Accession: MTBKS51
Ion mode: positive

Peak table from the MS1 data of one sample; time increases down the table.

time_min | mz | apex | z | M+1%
0.23 | 117.941 | 3.9e1 | - | -
0.26 | 186.965 | 4.3e1 | - | -
0.36 | 117.939 | 4.6e1 | - | -
0.42 | 158.008 | 5.6e1 | - | -
0.50 | 158.006 | 6.0e1 | - | -
0.56 | 143.965 | 5.1e1 | - | -
0.58 | 117.940 | 4.2e1 | - | -
0.63 | 186.963 | 4.4e1 | - | -
0.68 | 129.141 | 4.2e1 | - | -
0.71 | 201.980 | 9.2e1 | - | -
0.71 | 100.028 | 7.3e1 | - | -
0.71 | 312.922 | 7.1e1 | - | -
0.71 | 105.007 | 5.8e1 | - | -
0.71 | 255.944 | 5.4e1 | - | -
0.71 | 224.912 | 4.6e1 | - | -
0.71 | 540.878 | 4.5e1 | - | -
0.71 | 151.956 | 4.5e1 | - | -
0.71 | 383.930 | 4.1e1 | - | -
0.72 | 151.040 | 1.5e2 | - | -
0.72 | 114.991 | 1.5e2 | - | -
0.72 | 125.991 | 1.3e2 | - | -
0.72 | 224.995 | 1.3e2 | - | -
0.72 | 225.992 | 1.2e2 | - | -
0.72 | 382.930 | 8.0e1 | - | -
0.72 | 263.939 | 7.0e1 | - | -
0.72 | 123.045 | 6.9e1 | - | -
0.72 | 184.967 | 6.7e1 | - | -
0.72 | 384.929 | 6.0e1 | - | -
0.72 | 656.855 | 4.6e1 | - | -
0.72 | 239.973 | 4.3e1 | - | -
0.72 | 130.023 | 4.2e1 | - | -
0.73 | 202.978 | 9.3e1 | - | -
0.73 | 214.921 | 7.5e1 | - | -
0.73 | 265.939 | 5.7e1 | - | -
0.73 | 270.949 | 5.4e1 | - | -
0.73 | 133.002 | 5.3e1 | - | -
0.73 | 412.926 | 4.4e1 | - | -
0.75 | 116.074 | 1.3e2 | - | -
0.77 | 209.016 | 1.2e2 | - | -
0.78 | 291.857 | 1.5e2 | - | -
0.78 | 462.769 | 1.3e2 | - | -
0.79 | 974.450 | 1.9e2 | - | -
0.79 | 532.705 | 1.7e2 | - | -
0.80 | 418.954 | 1.6e2 | - | -
0.82 | 222.034 | 1.3e2 | - | -
0.83 | 348.785 | 1.1e2 | - | -
0.84 | 446.760 | 1.6e2 | - | -
0.84 | 133.065 | 9.7e1 | - | -
0.84 | 131.057 | 9.1e1 | - | -
0.84 | 442.769 | 9.0e1 | - | -
0.84 | 448.758 | 6.6e1 | - | -
0.84 | 312.831 | 5.2e1 | - | -
0.85 | 104.360 | 1.1e2 | - | -
0.85 | 104.405 | 5.7e1 | - | -
0.86 | 102.057 | 8.8e1 | - | -
0.86 | 105.113 | 8.6e1 | - | -
0.87 | 159.080 | 1.7e2 | - | -
0.87 | 219.031 | 1.2e2 | - | -
0.87 | 176.113 | 9.7e1 | - | -
0.89 | 455.115 | 1.3e2 | - | -
0.91 | 652.936 | 6.1e1 | - | -
0.91 | 293.067 | 6.0e1 | - | -
0.92 | 725.194 | 9.6e1 | - | -
0.92 | 427.093 | 8.4e1 | - | -
0.92 | 228.055 | 7.3e1 | - | -
0.93 | 127.043 | 1.9e2 | - | -
0.93 | 124.044 | 1.6e2 | - | -
0.93 | 343.126 | 1.6e2 | - | -
0.93 | 837.126 | 1.6e2 | - | -
0.93 | 145.055 | 1.5e2 | - | -
0.93 | 739.153 | 1.1e2 | 1 | 43
0.93 | 360.152 | 1.0e2 | - | -
0.93 | 1066.301 | 9.8e1 | - | -
0.93 | 475.173 | 9.3e1 | - | -
0.93 | 1163.279 | 8.7e1 | - | -
0.93 | 652.230 | 8.5e1 | - | -
0.93 | 842.061 | 6.5e1 | - | -
0.93 | 189.044 | 6.3e1 | - | -
0.93 | 174.045 | 6.1e1 | - | -
0.93 | 738.143 | 6.0e1 | - | -
0.93 | 115.041 | 5.7e1 | - | -
0.93 | 106.053 | 5.4e1 | - | -
0.93 | 463.998 | 4.6e1 | - | -
0.94 | 182.036 | 1.9e2 | - | -
0.94 | 141.023 | 1.7e2 | - | -
0.94 | 365.101 | 1.4e2 | - | -
0.94 | 337.092 | 9.6e1 | - | -
0.94 | 348.075 | 8.8e1 | - | -
0.94 | 264.027 | 6.6e1 | - | -
0.94 | 157.017 | 6.0e1 | - | -
0.94 | 115.043 | 5.5e1 | - | -
0.94 | 143.036 | 4.0e1 | - | -
0.94 | 131.048 | 3.9e1 | - | -
0.95 | 495.021 | 1.2e2 | - | -
0.95 | 163.063 | 6.6e1 | - | -
0.95 | 397.044 | 6.3e1 | - | -
0.95 | 519.009 | 4.0e1 | - | -
0.95 | 134.052 | 3.9e1 | - | -
0.96 | 265.021 | 7.1e1 | - | -
0.96 | 130.089 | 5.0e1 | - | -
0.97 | 277.037 | 1.1e2 | - | -
0.98 | 460.200 | 4.9e1 | - | -
0.99 | 230.994 | 9.8e1 | - | -
0.99 | 778.072 | 6.2e1 | - | -
0.99 | 460.205 | 4.1e1 | - | -
1.00 | 118.089 | 1.2e2 | - | -
1.00 | 398.001 | 4.7e1 | - | -
1.01 | 756.071 | 7.8e1 | - | -
1.01 | 437.954 | 7.7e1 | - | -
1.11 | 810.946 | 4.8e1 | - | -
1.12 | 397.995 | 4.2e1 | - | -
1.14 | 179.053 | 9.1e1 | - | -
1.15 | 435.959 | 1.0e2 | 1 | 25
1.16 | 705.074 | 1.0e2 | 1 | 27
1.16 | 233.064 | 4.3e1 | - | -
1.16 | 619.997 | 4.3e1 | - | -
1.17 | 340.084 | 4.3e1 | - | -
1.17 | 360.046 | 4.2e1 | - | -
1.17 | 721.044 | 3.9e1 | - | -
1.18 | 310.091 | 1.1e2 | - | -
1.18 | 280.088 | 9.2e1 | - | -
1.19 | 693.034 | 5.0e1 | - | -
1.20 | 589.994 | 7.8e1 | - | -
1.20 | 620.005 | 5.5e1 | - | -
1.20 | 230.995 | 5.1e1 | - | -
1.21 | 177.044 | 1.3e2 | - | -
1.21 | 141.022 | 1.2e2 | - | -
1.21 | 590.004 | 6.3e1 | - | -
1.21 | 576.012 | 3.9e1 | - | -
1.21 | 335.006 | 3.9e1 | - | -
1.23 | 124.043 | 8.4e1 | - | -
1.23 | 229.954 | 5.0e1 | - | -
1.28 | 182.036 | 1.1e2 | - | -
1.28 | 477.961 | 5.6e1 | - | -
1.29 | 382.034 | 4.7e1 | - | -
1.30 | 130.089 | 1.9e2 | - | -
1.30 | 277.036 | 9.8e1 | - | -
1.30 | 115.043 | 3.9e1 | - | -
1.33 | 320.044 | 4.2e1 | - | -
1.34 | 113.968 | 7.0e1 | - | -
1.41 | 133.036 | 8.6e1 | 1 | 11
1.41 | 251.076 | 5.3e1 | - | -
1.41 | 707.071 | 4.1e1 | - | -
1.43 | 104.057 | 4.1e1 | - | -
1.44 | 150.062 | 1.6e2 | - | -
1.44 | 162.027 | 8.4e1 | - | -
1.44 | 721.045 | 6.7e1 | - | -
1.44 | 615.180 | 5.3e1 | - | -
1.45 | 705.078 | 1.5e2 | - | -
1.45 | 233.064 | 1.2e2 | - | -
1.45 | 251.072 | 6.6e1 | - | -
1.45 | 340.084 | 9.2e1 | - | -
1.45 | 615.170 | 5.1e1 | - | -
1.46 | 308.524 | 8.6e1 | - | -
1.46 | 1080.073 | 5.1e1 | 1 | 46
1.47 | 667.109 | 3.9e1 | - | -
1.47 | 706.085 | 3.9e1 | - | -
1.47 | 665.112 | 3.8e1 | - | -
1.48 | 664.121 | 1.1e2 | - | -
1.49 | 524.062 | 4.4e1 | - | -
1.50 | 482.107 | 1.3e2 | - | -
1.51 | 1023.137 | 4.6e1 | 1 | 53
1.56 | 577.008 | 3.8e1 | - | -
1.56 | 695.032 | 5.8e1 | 1 | 35
1.58 | 282.090 | 5.7e1 | - | -
1.58 | 454.986 | 4.6e1 | - | -
1.59 | 287.974 | 1.4e2 | - | -
1.59 | 693.037 | 1.3e2 | 1 | 41
1.59 | 677.072 | 1.2e2 | 1 | 36
1.59 | 1052.067 | 1.2e2 | - | -
1.60 | 576.013 | 9.8e1 | - | -
1.60 | 397.998 | 9.0e1 | - | -
1.60 | 719.072 | 5.7e1 | 1 | 32
1.60 | 320.045 | 5.5e1 | - | -
1.60 | 319.052 | 5.1e1 | - | -
1.61 | 719.060 | 5.7e1 | 1 | 32
1.62 | 360.044 | 1.7e2 | - | -
1.62 | 663.078 | 1.0e2 | - | -
1.62 | 304.048 | 9.5e1 | - | -
1.62 | 1054.065 | 5.8e1 | - | -
1.62 | 1102.052 | 4.4e1 | - | -
1.62 | 692.028 | 6.9e1 | - | -
1.63 | 413.964 | 9.4e1 | - | -
1.63 | 625.990 | 4.1e1 | - | -
1.67 | 130.053 | 1.1e2 | - | -
1.69 | 228.973 | 1.0e2 | - | -
1.69 | 211.969 | 9.8e1 | - | -
1.69 | 326.974 | 9.1e1 | - | -
1.69 | 205.956 | 3.9e1 | - | -
1.70 | 256.970 | 5.2e1 | - | -
1.70 | 228.013 | 4.2e1 | - | -
1.78 | 186.963 | 3.9e1 | - | -
1.78 | 270.103 | 6.9e1 | - | -
1.84 | 322.108 | 6.2e1 | - | -
1.86 | 130.056 | 5.4e1 | - | -
1.86 | 346.054 | 4.6e1 | - | -
1.87 | 484.117 | 1.8e2 | 1 | 24
1.87 | 165.058 | 1.2e2 | - | -
1.87 | 136.078 | 5.5e1 | - | -
1.87 | 538.128 | 4.8e1 | - | -
1.88 | 182.085 | 1.8e2 | - | -
1.88 | 165.061 | 9.3e1 | - | -
1.88 | 355.079 | 8.9e1 | 1 | 16
1.89 | 241.160 | 4.7e1 | - | -
1.89 | 241.157 | 4.6e1 | - | -
1.90 | 166.078 | 6.9e1 | - | -
1.91 | 170.048 | 4.5e1 | - | -
1.95 | 414.165 | 5.7e1 | - | -
1.95 | 265.091 | 4.3e1 | - | -
1.97 | 186.960 | 6.0e1 | - | -
2.00 | 412.163 | 5.3e1 | - | -
2.00 | 138.095 | 4.9e1 | - | -
2.00 | 473.220 | 4.7e1 | - | -
2.00 | 130.014 | 4.3e1 | - | -
2.03 | 164.080 | 8.3e1 | - | -
2.03 | 116.073 | 6.4e1 | - | -
2.03 | 148.057 | 3.9e1 | - | -
2.04 | 286.100 | 4.0e1 | - | -
2.07 | 392.112 | 4.4e1 | - | -
2.08 | 130.011 | 4.0e1 | - | -
2.11 | 141.963 | 1.5e2 | - | -
2.13 | 186.964 | 5.9e1 | - | -
2.16 | 180.093 | 1.8e2 | - | -
2.16 | 342.146 | 9.0e1 | - | -
2.17 | 229.160 | 4.5e1 | - | -
2.18 | 124.043 | 8.9e1 | - | -
2.22 | 319.054 | 8.5e1 | - | -
2.22 | 318.051 | 6.6e1 | - | -
2.23 | 282.162 | 8.2e1 | - | -
2.23 | 233.988 | 5.2e1 | - | -
2.24 | 692.091 | 4.6e1 | - | -
2.24 | 145.054 | 4.5e1 | - | -
2.25 | 229.113 | 5.8e1 | - | -
2.25 | 286.099 | 4.1e1 | - | -
2.27 | 303.088 | 6.4e1 | - | -
2.27 | 323.069 | 4.6e1 | - | -
2.27 | 130.012 | 4.0e1 | - | -
2.31 | 186.962 | 7.0e1 | - | -
2.35 | 146.064 | 1.9e2 | - | -
2.35 | 308.109 | 4.4e1 | - | -
2.36 | 403.125 | 4.5e1 | - | -
2.38 | 208.065 | 6.3e1 | - | -
2.38 | 191.039 | 6.2e1 | - | -
2.39 | 568.170 | 6.6e1 | - | -
2.41 | 192.070 | 1.4e2 | - | -
2.41 | 211.086 | 1.2e2 | - | -
2.43 | 359.008 | 5.0e1 | - | -
2.44 | 143.041 | 3.9e1 | - | -
2.44 | 358.006 | 9.4e1 | - | -
2.44 | 138.058 | 6.8e1 | - | -
2.44 | 125.027 | 6.8e1 | - | -
2.47 | 186.962 | 5.6e1 | - | -
2.51 | 127.044 | 5.7e1 | - | -
2.51 | 749.040 | 4.6e1 | - | -
2.51 | 752.066 | 3.9e1 | - | -
2.52 | 460.960 | 1.4e2 | - | -
2.52 | 463.966 | 1.4e2 | 1 | 19
2.52 | 886.021 | 7.7e1 | - | -
2.52 | 868.997 | 7.1e1 | - | -
2.55 | 454.176 | 9.5e1 | - | -
2.55 | 485.212 | 1.5e2 | - | -
2.55 | 167.097 | 1.4e2 | - | -
2.55 | 131.056 | 4.8e1 | - | -
2.56 | 121.089 | 1.0e2 | - | -
2.56 | 186.965 | 5.2e1 | - | -
2.61 | 358.097 | 7.1e1 | 1 | 30
2.63 | 158.087 | 1.6e2 | - | -
2.63 | 384.116 | 1.4e2 | - | -
2.63 | 155.037 | 1.2e2 | - | -
2.63 | 137.028 | 6.7e1 | - | -
2.63 | 412.036 | 4.3e1 | - | -
2.64 | 371.010 | 1.1e2 | - | -
2.66 | 162.060 | 3.9e1 | - | -
2.68 | 130.971 | 9.8e1 | 1 | 7
2.69 | 220.124 | 1.3e2 | - | -
2.72 | 282.985 | 7.0e1 | - | -
2.77 | 186.963 | 6.4e1 | - | -
2.81 | 174.975 | 5.5e1 | - | -
2.82 | 238.100 | 1.0e2 | - | -
2.86 | 130.012 | 4.3e1 | - | -
2.88 | 319.134 | 5.4e1 | - | -
2.93 | 186.961 | 6.6e1 | - | -
2.96 | 286.002 | 7.1e1 | - | -
2.97 | 284.999 | 8.3e1 | - | -
3.04 | 130.013 | 5.3e1 | - | -
3.05 | 298.105 | 8.1e1 | - | -
3.06 | 298.100 | 6.2e1 | 1 | 18
3.08 | 113.968 | 1.4e2 | - | -
3.09 | 158.008 | 1.1e2 | - | -
3.11 | 392.151 | 1.6e2 | 1 | 21
3.14 | 334.039 | 1.2e2 | - | -
3.14 | 379.071 | 4.5e1 | - | -
3.15 | 117.095 | 4.9e1 | - | -
3.15 | 347.136 | 4.4e1 | - | -
3.20 | 413.151 | 7.3e1 | - | -
3.20 | 154.989 | 4.3e1 | - | -
3.22 | 158.086 | 5.1e1 | - | -
3.31 | 333.154 | 4.6e1 | - | -
3.32 | 393.073 | 7.3e1 | - | -
3.33 | 502.990 | 1.8e2 | 1 | 26
3.33 | 422.026 | 1.6e2 | - | -
3.33 | 907.268 | 1.6e2 | - | -
3.33 | 817.167 | 1.3e2 | - | -
3.33 | 498.175 | 8.6e1 | - | -
3.33 | 423.035 | 6.1e1 | - | -
3.33 | 368.104 | 5.4e1 | - | -
3.33 | 438.129 | 5.3e1 | - | -
3.33 | 239.056 | 4.4e1 | 1 | 13
3.33 | 950.039 | 4.3e1 | - | -
3.33 | 623.171 | 4.2e1 | - | -
3.34 | 467.075 | 1.5e2 | 1 | 38
3.34 | 208.069 | 1.3e2 | - | -
3.34 | 494.121 | 1.3e2 | - | -
3.34 | 184.121 | 1.1e2 | - | -
3.34 | 209.065 | 6.6e1 | - | -
3.34 | 753.081 | 6.4e1 | - | -
3.34 | 185.130 | 6.3e1 | - | -
3.34 | 449.070 | 4.9e1 | - | -
3.34 | 438.120 | 4.3e1 | - | -
3.34 | 1011.181 | 4.3e1 | - | -
3.34 | 401.108 | 4.3e1 | - | -
3.34 | 1042.142 | 4.1e1 | - | -
3.41 | 404.161 | 7.5e1 | - | -
3.42 | 440.044 | 1.8e2 | 1 | 36
3.42 | 225.082 | 1.6e2 | - | -
3.42 | 425.085 | 5.4e1 | - | -
3.46 | 903.273 | 1.8e2 | 1 | 38
3.49 | 310.151 | 4.2e1 | - | -
3.50 | 457.118 | 4.1e1 | - | -
3.51 | 102.017 | 5.3e1 | - | -
3.53 | 369.122 | 7.5e1 | - | -
3.54 | 757.218 | 8.4e1 | 1 | 43
3.61 | 277.171 | 1.2e2 | 1 | 19
3.62 | 154.995 | 3.9e1 | - | -
3.64 | 128.956 | 7.5e1 | - | -
3.67 | 369.119 | 1.3e2 | - | -
3.67 | 125.027 | 5.9e1 | - | -
3.70 | 111.023 | 5.3e1 | - | -
3.70 | 353.138 | 4.6e1 | - | -
3.71 | 826.133 | 4.1e1 | - | -
3.72 | 648.073 | 7.5e1 | - | -
3.72 | 794.133 | 7.4e1 | - | -
3.72 | 836.160 | 4.8e1 | - | -
3.73 | 440.150 | 1.9e2 | - | -
3.73 | 422.142 | 1.2e2 | 1 | 37
3.73 | 385.059 | 7.7e1 | - | -
3.73 | 649.080 | 7.4e1 | - | -
3.73 | 441.160 | 4.4e1 | - | -
3.73 | 835.162 | 4.3e1 | - | -
3.77 | 102.018 | 5.6e1 | - | -
3.79 | 182.977 | 3.9e1 | - | -
3.81 | 673.122 | 1.6e2 | - | -
3.81 | 773.240 | 1.3e2 | - | -
3.81 | 792.240 | 1.2e2 | - | -
3.81 | 811.200 | 1.1e2 | - | -
3.81 | 797.212 | 1.1e2 | - | -
3.81 | 802.202 | 6.8e1 | - | -
3.81 | 373.120 | 6.3e1 | - | -
3.81 | 448.049 | 5.7e1 | - | -
3.81 | 233.092 | 5.6e1 | - | -
3.81 | 675.128 | 5.0e1 | - | -
3.82 | 549.183 | 1.9e2 | - | -
3.82 | 409.112 | 1.6e2 | - | -
3.82 | 369.121 | 1.4e2 | 1 | 18
3.82 | 175.044 | 1.4e2 | - | -
3.82 | 993.248 | 1.2e2 | 2 | 77
3.82 | 325.113 | 1.1e2 | - | -
3.82 | 602.094 | 1.1e2 | - | -
3.82 | 414.085 | 1.1e2 | 2 | 52
3.82 | 378.028 | 1.0e2 | - | -
3.82 | 418.174 | 9.8e1 | - | -
3.82 | 829.169 | 8.2e1 | 1 | 39
3.82 | 599.158 | 7.1e1 | - | -
3.82 | 227.088 | 6.4e1 | - | -
3.82 | 388.261 | 5.2e1 | - | -
3.82 | 145.054 | 5.1e1 | - | -
3.82 | 459.066 | 4.6e1 | - | -
3.82 | 606.645 | 4.2e1 | - | -
3.83 | 174.975 | 5.7e1 | - | -
3.84 | 383.129 | 7.7e1 | - | -
3.85 | 238.076 | 1.2e2 | - | -
3.86 | 532.995 | 1.8e2 | - | -
3.86 | 595.167 | 1.4e2 | 1 | 41
3.86 | 452.034 | 1.0e2 | 1 | 47
3.86 | 382.105 | 7.4e1 | - | -
3.86 | 398.117 | 6.1e1 | - | -
3.86 | 479.085 | 6.0e1 | - | -
3.86 | 1010.061 | 5.3e1 | - | -
3.86 | 403.124 | 4.7e1 | - | -
3.86 | 308.115 | 4.4e1 | - | -
3.86 | 423.084 | 9.0e1 | - | -
3.86 | 534.996 | 6.7e1 | - | -
3.86 | 269.063 | 5.2e1 | - | -
3.91 | 452.124 | 8.5e1 | - | -
3.93 | 355.128 | 6.1e1 | - | -
3.96 | 441.049 | 1.3e2 | - | -
3.96 | 411.086 | 1.2e2 | - | -
3.96 | 418.176 | 1.1e2 | - | -
3.96 | 224.075 | 8.2e1 | - | -
3.96 | 741.225 | 7.4e1 | - | -
